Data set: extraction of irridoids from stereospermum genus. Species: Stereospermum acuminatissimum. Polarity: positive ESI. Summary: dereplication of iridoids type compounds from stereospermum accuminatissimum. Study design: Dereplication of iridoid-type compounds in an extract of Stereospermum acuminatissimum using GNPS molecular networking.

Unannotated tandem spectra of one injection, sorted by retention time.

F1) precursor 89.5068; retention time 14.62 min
strong (>30%): 55.9344 68.9524 87.0046
medium (5-30%): 77.9576

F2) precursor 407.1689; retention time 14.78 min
strong (>30%): 147.0440
medium (5-30%): 91.0540 119.0490 148.0470 163.0394 177.0537 179.0686
weak (<5%): 81.0704 109.0645 137.0593 165.0545 193.0859 197.0802

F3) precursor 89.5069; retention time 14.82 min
strong (>30%): 55.9339 87.0041
medium (5-30%): 57.9346 67.9520 68.9512 77.9993 85.0073 85.9628

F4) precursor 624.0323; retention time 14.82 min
strong (>30%): 622.0281
medium (5-30%): 289.9423 331.9529 351.9593 393.9713 413.9768 415.9725 455.9859 475.9920 477.9895 540.0045 558.0146
weak (<5%): 125.9915 204.9735 245.9366 247.9327 267.9406 269.9369 274.9322 285.9496 287.9472 290.9274 291.9383 292.9230 309.9517 311.9473 329.9570 333.9475 349.9643 353.9566 373.9651 395.9659 457.9853 541.0063 624.0332

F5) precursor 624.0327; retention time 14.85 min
strong (>30%): 622.0286
medium (5-30%): 289.9430 331.9532 393.9685 413.9769 475.9924 477.9894 540.0055
weak (<5%): 245.9383 267.9408 269.9372 274.9325 287.9453 291.9390 292.9232 309.9522 329.9570 333.9496 351.9596 352.9440 373.9641 411.9821 415.9716 455.9870 541.0093 558.0160 624.0347

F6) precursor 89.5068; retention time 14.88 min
strong (>30%): 77.9574 86.0069 87.0038
medium (5-30%): 53.9383 55.9357 67.9510 68.9522

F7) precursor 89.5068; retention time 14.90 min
strong (>30%): 68.9519 86.0064 87.0036
medium (5-30%): 50.0147 55.9340 69.9331

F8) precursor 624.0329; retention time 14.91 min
strong (>30%): 622.0286
medium (5-30%): 331.9525 351.9597 393.9695 413.9759 455.9854 475.9926 477.9876 540.0057 558.0155
weak (<5%): 125.9915 245.9364 247.9318 267.9410 269.9367 274.9313 287.9475 289.9432 290.9265 292.9220 329.9577 353.9536 371.9691 373.9621 411.9800 415.9708 541.0088 624.0331

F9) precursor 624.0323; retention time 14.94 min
strong (>30%): 622.0283
medium (5-30%): 331.9544 393.9706 455.9863 475.9916 477.9891 540.0057 558.0173
weak (<5%): 125.9912 168.0022 245.9370 247.9320 267.9413 269.9361 274.9316 287.9478 288.9309 289.9423 290.9279 309.9506 311.9470 329.9582 333.9507 349.9633 351.9590 353.9562 373.9624 391.9736 413.9771 415.9734 541.0088 624.0363

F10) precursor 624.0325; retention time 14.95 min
strong (>30%): 622.0283
medium (5-30%): 331.9532 393.9703 455.9861 475.9929 477.9895 540.0067 558.0146
weak (<5%): 204.9738 206.9692 245.9370 269.9370 274.9313 287.9474 288.9312 289.9433 291.9398 309.9489 311.9468 329.9566 351.9584 353.9555 391.9733 395.9665 413.9756 415.9722 624.0345

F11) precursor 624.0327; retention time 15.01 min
strong (>30%): 622.0281
medium (5-30%): 331.9533 351.9602 393.9701 413.9766 455.9859 475.9932 477.9877 540.0061 558.0161
weak (<5%): 125.9909 204.9727 245.9377 247.9321 267.9398 269.9359 274.9309 287.9477 289.9421 290.9262 291.9394 311.9487 329.9578 349.9640 353.9563 373.9638 415.9730 478.9890 541.0078 559.0167 624.0328

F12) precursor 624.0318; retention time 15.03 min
strong (>30%): 622.0286
medium (5-30%): 331.9527 393.9703 413.9777 455.9872 475.9948 477.9888 540.0061 558.0170 624.0352
weak (<5%): 125.9917 204.9740 245.9367 267.9407 269.9369 274.9317 287.9466 289.9414 290.9276 291.9374 311.9464 329.9578 333.9491 349.9642 351.9598 353.9546 373.9633 391.9764 415.9720 541.0083

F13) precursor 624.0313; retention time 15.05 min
strong (>30%): 622.0282
medium (5-30%): 331.9536 393.9698 413.9766 415.9721 475.9922 477.9883 540.0056 558.0139
weak (<5%): 125.9904 245.9366 247.9312 267.9420 269.9370 287.9460 289.9416 290.9276 291.9384 309.9506 311.9464 329.9589 333.9499 351.9586 353.9553 455.9871 457.9817 541.0081 624.0334

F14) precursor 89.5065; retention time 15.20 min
strong (>30%): 68.9521 87.0044
medium (5-30%): 55.9334 77.9970

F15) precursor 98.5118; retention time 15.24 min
strong (>30%): 55.9335 56.9641 87.0042 90.9484 97.0099
medium (5-30%): 58.0276 71.9513 72.0794 89.9628 91.9633 93.9546

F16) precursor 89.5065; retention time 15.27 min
strong (>30%): 55.9344 86.0065 86.9628 87.0054
medium (5-30%): 67.9498 68.9511 77.9986

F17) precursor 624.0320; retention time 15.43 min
strong (>30%): 622.0285
medium (5-30%): 331.9535 393.9704 413.9761 455.9852 475.9932 477.9882 540.0056 558.0162
weak (<5%): 125.9910 186.9621 204.9730 245.9364 247.9330 267.9408 269.9365 274.9310 287.9471 289.9434 290.9272 291.9380 309.9511 311.9467 329.9573 333.9494 349.9635 351.9598 373.9646 411.9814 415.9720 541.0058 624.0344

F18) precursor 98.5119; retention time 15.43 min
strong (>30%): 56.9635 68.9502 69.0326 83.0857 88.0250 96.0101
medium (5-30%): 95.9532

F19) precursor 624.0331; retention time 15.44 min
strong (>30%): 622.0287
medium (5-30%): 331.9543 393.9710 413.9773 455.9872 475.9937 477.9894 540.0070 558.0165
weak (<5%): 204.9732 245.9369 247.9336 267.9411 269.9378 274.9312 287.9472 289.9432 290.9267 291.9391 309.9526 311.9464 333.9501 351.9606 373.9651 415.9723 456.9914 541.0090 559.0184 624.0337

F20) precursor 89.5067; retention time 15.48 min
strong (>30%): 68.9524 87.0049
medium (5-30%): 55.9342 57.9335 77.9980 81.9369 88.0058

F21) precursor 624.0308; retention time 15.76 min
strong (>30%): 622.0280
medium (5-30%): 331.9536 393.9695 455.9858 475.9921 477.9884 540.0055 558.0158
weak (<5%): 125.9917 245.9365 247.9320 267.9404 269.9364 274.9313 287.9471 289.9417 290.9266 291.9390 311.9446 329.9580 333.9470 349.9627 351.9579 353.9539 373.9631 413.9758 415.9719 478.9898 624.0311

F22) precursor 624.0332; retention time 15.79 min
strong (>30%): 622.0289
medium (5-30%): 331.9525 393.9701 413.9760 455.9863 475.9935 477.9888 540.0055
weak (<5%): 125.9910 245.9362 269.9377 274.9337 287.9471 288.9320 289.9429 290.9272 329.9580 333.9502 351.9599 373.9637 415.9732 457.9842 541.0090 558.0172 624.0315

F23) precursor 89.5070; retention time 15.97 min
strong (>30%): 68.9524 87.0044
medium (5-30%): 54.9381 55.9435 57.9346 57.9450

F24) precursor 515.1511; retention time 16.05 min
strong (>30%): 515.1520
medium (5-30%): 89.0578 91.0544 119.0494 122.0948 131.0496 136.0527 137.0597 142.0612 142.9984 147.0416 163.0426 164.9072 167.0683 179.0692 184.0672 198.0617 237.0512 242.9916 251.0678 275.1011 315.0845 327.0887 339.0872 343.1048 410.1149
weak (<5%): 97.1010 183.0625 186.9926 227.1422 273.0760 333.1102 365.1959 394.8975 491.7727 505.1333

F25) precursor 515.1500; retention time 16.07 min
strong (>30%): 515.1511
medium (5-30%): 103.0570 112.9918 130.0587 138.0636 145.0494 147.1101 163.0380 164.0427 185.0737 189.1256 202.9683 225.1329 233.0732 239.1059 255.0693 262.1208 269.1361 281.0954 309.1337 329.0331 339.1051 349.1465
weak (<5%): 123.0459 151.0428 156.0009 176.9637 187.9775 231.0974 233.0140 243.1459 247.9367 250.0465 273.0758 328.0889 513.2586

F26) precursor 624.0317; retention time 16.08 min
strong (>30%): 622.0294
medium (5-30%): 289.9435 329.9576 331.9542 351.9594 393.9707 413.9764 455.9875 475.9927 477.9897 540.0068 558.0165
weak (<5%): 125.9911 204.9737 245.9374 247.9327 267.9429 269.9365 287.9482 290.9267 291.9381 311.9498 333.9488 373.9626 391.9745 415.9745 457.9839 541.0071 624.0336

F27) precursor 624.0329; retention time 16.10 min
strong (>30%): 622.0281
medium (5-30%): 331.9535 393.9698 413.9757 455.9865 475.9921 477.9892 540.0056
weak (<5%): 243.9411 245.9366 246.9199 247.9312 269.9372 274.9319 287.9467 289.9427 309.9519 329.9561 332.9388 349.9630 351.9599 373.9634 415.9736 457.9827 541.0095 558.0145 624.0323

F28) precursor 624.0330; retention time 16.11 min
strong (>30%): 622.0291
medium (5-30%): 289.9436 331.9531 393.9706 477.9901 540.0063 558.0156
weak (<5%): 125.9913 245.9363 247.9323 269.9360 274.9324 287.9476 290.9269 291.9379 309.9518 311.9480 329.9577 351.9600 395.9682 413.9758 415.9726 455.9868 475.9932 541.0098 624.0340

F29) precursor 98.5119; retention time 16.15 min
strong (>30%): 68.9517 87.0050 95.9782 96.0096 97.0096
medium (5-30%): 57.9416 69.0439 88.0045 90.9527

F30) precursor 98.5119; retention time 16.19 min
strong (>30%): 54.0339 58.0269 68.9514 86.0078 87.0051 94.9676 96.0091
medium (5-30%): 69.0439

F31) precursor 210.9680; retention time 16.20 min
strong (>30%): 210.9689
medium (5-30%): 45.0217 83.0490 104.0499 105.0439 105.0702 111.0316 123.0424 123.0788 127.9535 129.0438 130.0529 130.9813 131.0575 141.0573 162.0414 174.0614 191.9260 206.9913 208.9905
weak (<5%): 79.0404 81.0709 91.0544 92.9025 98.0699 103.0529 109.1010 113.0393 125.0769 135.0433 150.9804 155.0698 163.9948 164.0788 181.0852 188.9287

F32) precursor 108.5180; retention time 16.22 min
strong (>30%): 87.0044 96.0095 99.9482
medium (5-30%): 55.9342 56.0609 56.9644 77.0029 77.9566 77.9984 86.0069 88.9659 89.9516 90.9480 91.0542 94.0123 95.0109 95.0483 95.9671 97.9534 98.0142 99.0136 100.9446 102.0288 104.0189 105.0145 105.9358 106.9635
weak (<5%): 79.0181

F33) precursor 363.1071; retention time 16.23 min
strong (>30%): 163.0379 206.0207 221.0443
medium (5-30%): 85.0317 103.0554 105.0564 111.0833 117.0342 119.0091 119.0491 121.0293 123.0451 125.0611 131.0501 132.1331 134.0371 135.0443 135.0927 145.0343 147.0430 157.1024 162.0314 163.0851 165.0559 169.0502 183.0630 185.0809 188.0514 205.0484 222.0482 227.0428 239.1075 261.0453 303.0864 323.1292 329.1377

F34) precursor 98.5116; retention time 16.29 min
strong (>30%): 55.9343 56.9635 70.0667 87.0071 90.9481 94.0493 96.0101 97.0094
medium (5-30%): 56.9346 77.0386 94.0121 95.0121

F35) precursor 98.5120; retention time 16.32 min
strong (>30%): 55.9357 57.9347 66.9926 68.9528 86.9628 87.0051 90.9482 96.0080
medium (5-30%): 58.0280 92.9948

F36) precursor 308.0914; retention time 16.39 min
strong (>30%): 162.0548
medium (5-30%): 119.0494 133.0515 134.0598 147.0447 151.1113 163.0601 308.0910
weak (<5%): 91.0542 101.0604 107.0848 117.0565 128.0608 134.0394 148.0473 164.0623

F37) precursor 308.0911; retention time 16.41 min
strong (>30%): 162.0552
medium (5-30%): 106.0646 119.0486 132.0444 133.0528 134.0597 147.0441 163.0591 308.0909
weak (<5%): 91.0549 107.0491 107.0704 116.0488 117.0570 247.0773

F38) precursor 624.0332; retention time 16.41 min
strong (>30%): 622.0280
medium (5-30%): 245.9359 289.9432 331.9526 351.9595 393.9694 413.9751 415.9710 455.9859 475.9919 477.9890 540.0046 558.0170
weak (<5%): 247.9316 267.9408 269.9362 274.9320 287.9482 288.9321 290.9275 309.9506 311.9477 329.9579 333.9494 352.9433 353.9556 391.9751 411.9784 457.9835 478.9913 541.0082 624.0331

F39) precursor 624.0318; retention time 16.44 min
strong (>30%): 622.0281
medium (5-30%): 269.9358 331.9529 393.9698 413.9767 415.9717 475.9925 477.9879 540.0049 558.0156 624.0330
weak (<5%): 125.9917 243.9412 245.9371 247.9317 267.9412 274.9323 287.9477 289.9431 290.9259 291.9377 309.9505 311.9459 333.9501 349.9623 351.9583 391.9718 455.9850 457.9828 476.9950 541.0068

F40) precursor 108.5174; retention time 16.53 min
strong (>30%): 87.0039 96.0088
medium (5-30%): 55.9346 86.0069 90.9479 95.0130 99.9475
weak (<5%): 54.9389 65.0379 67.9520 68.9513 69.0698 77.0426 81.0692 86.9464 88.9509 97.9523 98.0143 100.0227 105.0157 105.9349 106.0212
